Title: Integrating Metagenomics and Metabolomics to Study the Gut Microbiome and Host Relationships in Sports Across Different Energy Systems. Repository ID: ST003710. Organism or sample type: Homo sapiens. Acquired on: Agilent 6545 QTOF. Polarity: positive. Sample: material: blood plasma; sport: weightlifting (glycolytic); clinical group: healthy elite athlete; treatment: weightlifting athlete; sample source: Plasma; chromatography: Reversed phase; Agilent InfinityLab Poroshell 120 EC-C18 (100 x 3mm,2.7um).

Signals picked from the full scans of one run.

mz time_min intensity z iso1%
223.133 8.04 6.0e3 - -
205.122 8.04 2.0e3 - -
193.159 8.04 1.8e3 - -
119.088 8.04 1.2e3 - -
95.086 8.05 2.1e3 - -
102.947 8.05 1.4e3 - -
165.164 8.05 1.2e3 - -
250.178 8.07 4.1e3 1 27
109.101 8.07 3.3e3 - -
211.170 8.07 2.4e3 - -
111.081 8.07 1.2e3 - -
228.197 8.08 1.6e3 - -
175.148 8.08 1.5e3 - -
340.249 8.12 4.8e3 - -
260.047 8.15 8.3e3 - -
342.030 8.15 4.4e3 - -
344.027 8.15 3.0e3 - -
262.044 8.15 2.8e3 - -
195.101 8.15 1.5e3 - -
279.093 8.17 6.7e3 1 19
225.043 8.18 3.4e3 - -
223.064 8.18 2.3e3 - -
84.938 8.18 1.1e3 - -
262.217 8.20 1.3e3 - -
77.039 8.22 6.1e3 - -
67.998 8.22 1.3e3 - -
105.045 8.22 1.3e3 - -
141.000 8.22 1.2e3 - -
534.317 8.23 1.4e3 - -
340.249 8.25 2.6e3 - -
330.264 8.27 5.9e3 - -
225.196 8.28 4.0e3 - -
190.873 8.28 1.2e3 - -
536.335 8.30 1.2e3 - -
99.959 8.30 1.2e3 - -
289.217 8.32 7.0e3 - -
416.316 8.32 4.4e3 1 40
106.943 8.32 1.6e3 - -
165.055 8.32 1.4e3 - -
448.306 8.33 3.7e3 - -
251.182 8.33 1.5e3 - -
288.290 8.33 1.3e3 - -
330.264 8.37 3.3e3 - -
222.112 8.38 1.6e3 - -
271.275 8.41 2.0e3 - -
97.953 8.41 1.3e3 - -
149.059 8.43 1.6e3 - -
305.048 8.45 3.4e3 - -
249.222 8.45 3.0e3 - -
273.110 8.45 2.8e3 - -
233.117 8.45 1.9e3 - -
386.290 8.45 1.2e3 - -
205.123 8.45 1.2e3 - -
415.322 8.46 2.0e3 - -
644.402 8.46 1.9e3 - -
279.092 8.48 1.2e3 - -
387.254 8.48 1.2e3 - -
285.290 8.50 3.2e3 - -
366.265 8.50 1.9e3 - -
93.984 8.50 1.8e3 - -
782.573 8.50 1.2e3 - -
883.758 8.51 1.7e3 - -
365.279 8.53 4.2e3 - -
883.658 8.53 1.6e3 - -
981.619 8.55 2.6e3 3 110
357.280 8.55 2.3e3 - -
883.455 8.55 1.8e3 - -
136.048 8.55 1.3e3 - -
883.857 8.55 1.2e3 - -
883.556 8.55 1.1e3 - -
1079.174 8.56 1.6e3 2 85
1079.558 8.56 1.6e3 - -
1079.428 8.56 1.6e3 - -
981.389 8.56 1.6e3 3 225
1063.669 8.56 1.1e3 - -
301.286 8.58 8.9e3 - -
986.057 8.58 7.4e3 - -
986.392 8.58 6.5e3 - -
330.265 8.58 3.3e3 - -
959.606 8.58 1.5e3 - -
981.497 8.58 1.4e3 3 242
986.449 8.58 1.2e3 - -
1093.806 8.60 4.7e3 - -
583.254 8.60 2.6e3 - -
988.719 8.60 2.0e3 - -
986.225 8.60 2.0e3 2 145
874.846 8.60 1.6e3 - -
986.335 8.60 1.4e3 - -
887.852 8.60 1.2e3 - -
1093.682 8.61 6.0e3 - -
971.718 8.61 3.6e3 3 153
985.605 8.61 2.7e3 3 247
1093.362 8.61 2.1e3 - -
887.550 8.61 2.0e3 2 55
1093.487 8.61 1.9e3 - -
1093.116 8.61 1.8e3 - -
887.750 8.61 1.7e3 - -
984.047 8.61 1.5e3 - -
1083.675 8.61 1.3e3 - -
1093.876 8.61 1.2e3 - -
979.389 8.63 9.1e3 - -
1093.054 8.63 8.0e3 2 126
386.291 8.63 6.8e3 - -
971.827 8.63 4.8e3 3 99
882.354 8.63 3.1e3 - -
982.386 8.63 3.0e3 - -
982.277 8.63 2.8e3 - -
982.169 8.63 2.8e3 - -
1080.547 8.63 2.2e3 - -
702.341 8.63 2.1e3 - -
1093.238 8.63 2.0e3 - -
985.491 8.63 1.9e3 3 239
887.759 8.63 1.8e3 - -
968.386 8.63 1.7e3 - -
984.172 8.63 1.7e3 - -
968.511 8.63 1.6e3 - -
984.126 8.63 1.6e3 - -
1014.648 8.63 1.5e3 - -
1021.651 8.63 1.3e3 - -
1083.926 8.63 1.3e3 - -
1096.054 8.63 1.3e3 - -
882.054 8.65 8.4e3 - -
1086.485 8.65 8.1e3 - -
881.954 8.65 8.0e3 - -
1092.928 8.65 6.1e3 1 76
980.114 8.65 5.9e3 2 74
881.653 8.65 4.4e3 2 129
985.717 8.65 4.2e3 1 69
1089.304 8.65 3.8e3 - -
984.261 8.65 2.7e3 - -
882.453 8.65 2.5e3 - -
1088.803 8.65 2.1e3 2 147
887.654 8.65 2.0e3 - -
1014.521 8.65 2.0e3 - -
471.270 8.65 1.8e3 - -
248.124 8.65 1.7e3 - -
881.554 8.65 1.5e3 - -
982.614 8.65 1.4e3 - -
1080.427 8.65 1.3e3 2 118
981.518 8.65 1.3e3 - -
983.941 8.65 1.3e3 - -
1014.269 8.65 1.2e3 2 112
881.852 8.66 8.6e3 - -
881.752 8.66 7.8e3 2 59
869.148 8.66 4.8e3 - -
869.048 8.66 4.2e3 - -
1092.799 8.66 4.0e3 - -
965.772 8.66 3.6e3 2 108
868.947 8.66 3.6e3 - -
416.214 8.66 3.6e3 1 24
1088.928 8.66 3.4e3 2 115
965.161 8.66 3.3e3 2 126
966.105 8.66 2.6e3 - -
1050.162 8.66 2.6e3 - -
980.445 8.66 2.5e3 - -
288.156 8.66 2.2e3 - -
869.548 8.66 2.1e3 - -
1080.801 8.66 1.9e3 - -
1000.629 8.66 1.9e3 - -
887.455 8.66 1.8e3 2 82
1080.675 8.66 1.7e3 2 69
984.379 8.66 1.7e3 - -
1090.926 8.66 1.7e3 - -
966.199 8.66 1.7e3 - -
882.108 8.66 1.7e3 - -
982.722 8.66 1.6e3 - -
971.375 8.66 1.6e3 - -
882.552 8.66 1.6e3 - -
1000.734 8.66 1.5e3 - -
960.712 8.66 1.4e3 - -
1088.550 8.66 1.4e3 2 208
983.501 8.66 1.3e3 2 98
971.258 8.66 1.3e3 3 207
967.826 8.66 1.2e3 - -
1083.552 8.66 1.1e3 2 152
869.248 8.68 5.0e3 - -
1085.557 8.68 3.4e3 - -
979.280 8.68 3.2e3 2 161
965.883 8.68 3.1e3 - -
1092.543 8.68 2.7e3 - -
868.845 8.68 2.6e3 2 115
965.993 8.68 2.6e3 - -
1000.392 8.68 2.5e3 - -
972.273 8.68 2.5e3 - -
1050.286 8.68 2.2e3 - -
1000.510 8.68 2.2e3 - -
1014.396 8.68 2.0e3 - -
968.050 8.68 1.7e3 - -
1083.802 8.68 1.7e3 - -
1050.037 8.68 1.6e3 2 95
982.835 8.68 1.4e3 - -
81.938 8.70 4.5e3 - -
538.351 8.70 3.7e3 - -
1092.669 8.70 3.3e3 - -
954.266 8.70 3.2e3 - -
971.491 8.70 2.3e3 2 70
954.156 8.70 2.0e3 3 150
982.603 8.70 1.7e3 - -
1088.177 8.70 1.4e3 2 102
1073.424 8.71 9.0e3 1 16
1073.297 8.71 7.0e3 2 100
431.277 8.71 6.3e3 - -
373.275 8.71 5.4e3 - -
1074.050 8.71 3.3e3 - -
106.086 8.71 3.2e3 - -
869.447 8.71 2.5e3 - -
954.935 8.71 1.3e3 - -
1073.925 8.73 4.2e3 - -
954.599 8.73 2.3e3 - -
1086.881 8.73 2.2e3 - -
1080.294 8.73 2.0e3 - -
1073.605 8.73 1.9e3 - -
1050.414 8.73 1.8e3 - -
954.047 8.73 1.7e3 3 276
1073.627 8.73 1.6e3 - -
881.658 8.73 1.6e3 - -
967.938 8.73 1.2e3 3 138
1073.175 8.74 4.1e3 1 77
1073.045 8.74 1.9e3 - -
244.264 8.76 1.9e3 - -
1089.810 8.78 1.7e3 2 108
869.748 8.78 1.2e3 - -
386.291 8.79 6.8e3 - -
952.495 8.79 2.1e3 - -
1090.181 8.79 1.5e3 2 79
966.501 8.81 5.0e3 3 88
952.384 8.81 4.2e3 - -
93.034 8.81 4.1e3 - -
1087.373 8.81 4.1e3 - -
1087.618 8.81 4.1e3 - -
966.390 8.81 3.8e3 3 122
966.944 8.81 3.5e3 - -
121.040 8.81 3.4e3 - -
1087.740 8.81 2.7e3 - -
1094.175 8.81 2.0e3 - -
1078.042 8.81 1.4e3 - -
1092.053 8.81 1.3e3 2 93
1071.681 8.83 7.1e3 - -
966.613 8.83 6.0e3 - -
1071.372 8.83 3.0e3 - -
952.160 8.83 2.5e3 - -
952.274 8.83 2.2e3 - -
1071.111 8.83 1.9e3 - -
1085.995 8.83 1.8e3 - -
1070.929 8.84 7.1e3 2 196
1071.806 8.84 4.3e3 - -
1070.803 8.84 3.6e3 - -
1071.490 8.84 2.3e3 2 69
1087.863 8.84 2.2e3 3 98
952.714 8.84 2.2e3 - -
200.238 8.84 2.1e3 - -
952.607 8.84 1.9e3 - -
1071.857 8.84 1.6e3 - -
1077.797 8.84 1.5e3 - -
1094.305 8.84 1.3e3 - -
1090.423 8.84 1.2e3 - -
456.333 8.86 6.7e3 - -
440.278 8.86 5.9e3 - -
207.175 8.86 4.3e3 - -
952.831 8.86 1.6e3 - -
1090.055 8.86 1.6e3 - -
1058.424 8.86 1.4e3 - -
1070.963 8.86 1.4e3 - -
102.947 8.86 1.2e3 - -
201.164 8.88 5.0e3 - -
302.215 8.88 4.6e3 - -
504.240 8.88 4.6e3 - -
109.101 8.88 3.4e3 - -
189.164 8.88 2.5e3 - -
1058.546 8.88 2.0e3 2 70
485.221 8.88 2.0e3 - -
95.086 8.88 1.6e3 - -
107.086 8.88 1.6e3 - -
121.101 8.88 1.5e3 - -
149.133 8.88 1.5e3 - -
175.148 8.88 1.4e3 - -
147.117 8.88 1.4e3 - -
163.148 8.88 1.4e3 - -
252.160 8.88 1.2e3 - -
1058.677 8.89 1.9e3 - -
105.070 8.89 1.9e3 - -
135.117 8.89 1.7e3 - -
952.051 8.89 1.6e3 - -
1088.072 8.89 1.4e3 2 67
161.133 8.89 1.2e3 - -
119.087 8.91 2.2e3 - -
1058.925 8.91 2.0e3 - -
1094.556 8.91 1.4e3 - -
1089.932 8.91 1.2e3 - -
235.005 8.93 3.5e3 - -
1083.066 8.93 2.0e3 - -
1082.811 8.93 1.7e3 2 159
1058.798 8.93 1.6e3 - -
250.029 8.93 1.6e3 - -
270.279 8.94 4.8e3 - -
209.154 8.94 2.5e3 - -
135.081 8.94 1.3e3 - -
263.081 8.96 2.1e3 - -
70.942 8.96 2.0e3 - -
1082.689 8.96 1.4e3 2 123
1082.945 8.96 1.3e3 - -
332.317 8.98 3.3e3 - -
1066.811 8.99 2.1e3 2 84
965.620 8.99 1.4e3 - -
1067.055 9.01 2.1e3 - -
121.062 9.01 2.0e3 - -
272.259 9.01 1.8e3 - -
1066.796 9.01 1.6e3 2 109
1066.933 9.01 1.6e3 2 150
1082.936 9.03 1.7e3 - -
102.091 9.04 2.1e3 - -
209.060 9.06 8.3e3 1 15
214.253 9.06 4.7e3 - -
242.285 9.06 2.0e3 - -
412.307 9.08 2.3e3 - -
153.069 9.08 1.2e3 - -
1071.684 9.09 1.7e3 - -
472.303 9.11 4.3e3 - -
593.334 9.11 2.0e3 - -
180.102 9.11 1.3e3 - -
339.269 9.12 2.6e3 - -
288.159 9.14 5.9e3 - -
106.942 9.16 1.4e3 - -
222.112 9.16 1.2e3 - -
526.265 9.19 7.5e3 1 31
106.086 9.19 5.5e3 - -
287.201 9.19 5.4e3 1 28
332.297 9.19 3.0e3 - -
286.274 9.19 2.5e3 - -
392.281 9.19 2.2e3 - -
268.264 9.19 1.9e3 - -
531.220 9.19 1.7e3 - -
1085.686 9.19 1.2e3 - -
388.307 9.22 6.1e3 1 25
378.242 9.22 3.2e3 - -
251.128 9.22 2.0e3 - -
365.173 9.22 1.9e3 - -
1071.295 9.22 1.3e3 - -
965.490 9.22 1.2e3 - -
262.254 9.24 5.0e3 1 24
285.206 9.24 2.5e3 - -
1087.193 9.24 1.7e3 - -
135.044 9.26 5.7e3 1 15
237.112 9.26 4.1e3 - -
115.054 9.26 2.9e3 - -
333.168 9.26 2.2e3 - -
201.055 9.27 6.5e3 - -
255.122 9.27 3.3e3 - -
311.185 9.27 3.0e3 - -
214.253 9.27 1.8e3 - -
128.950 9.29 1.3e3 - -
174.993 9.31 1.9e3 - -
304.285 9.32 4.4e3 - -
540.367 9.32 3.9e3 1 41
466.293 9.32 3.2e3 - -
366.264 9.32 2.5e3 - -
277.144 9.32 1.3e3 - -
99.959 9.34 1.4e3 - -
316.285 9.34 1.3e3 - -
458.348 9.37 7.7e3 - -
316.249 9.37 6.5e3 - -
368.280 9.39 6.8e3 - -
201.055 9.41 3.2e3 - -
1016.765 9.41 1.7e3 - -
433.331 9.41 1.6e3 - -
520.339 9.41 1.2e3 - -
1087.003 9.42 9.2e3 2 101
1023.478 9.42 8.5e3 1 25
1023.298 9.42 8.5e3 - -
1086.940 9.42 6.7e3 2 177
1023.534 9.42 6.7e3 - -
1023.590 9.42 6.2e3 - -
1023.126 9.42 5.7e3 - -
966.447 9.42 4.7e3 - -
966.508 9.42 4.1e3 - -
416.214 9.42 4.1e3 - -
415.212 9.42 4.0e3 - -
966.561 9.42 3.5e3 - -
1088.505 9.42 3.2e3 - -
1086.814 9.42 3.1e3 1 81
437.194 9.42 2.9e3 - -
1023.004 9.42 2.8e3 - -
87.924 9.42 2.4e3 - -
702.342 9.42 2.3e3 - -
1088.630 9.42 2.1e3 - -
119.087 9.42 2.1e3 - -
1090.312 9.42 2.0e3 2 94
1026.295 9.42 2.0e3 - -
1086.181 9.42 2.0e3 - -
1016.194 9.42 1.9e3 - -
1090.372 9.42 1.8e3 2 84
1090.558 9.42 1.8e3 - -
1086.061 9.42 1.7e3 - -
1017.004 9.42 1.7e3 - -
1089.007 9.42 1.5e3 - -
1023.769 9.42 1.5e3 - -
1086.698 9.42 1.3e3 - -
915.585 9.42 1.2e3 - -
1023.359 9.44 8.9e3 1 18
1015.942 9.44 8.8e3 - -
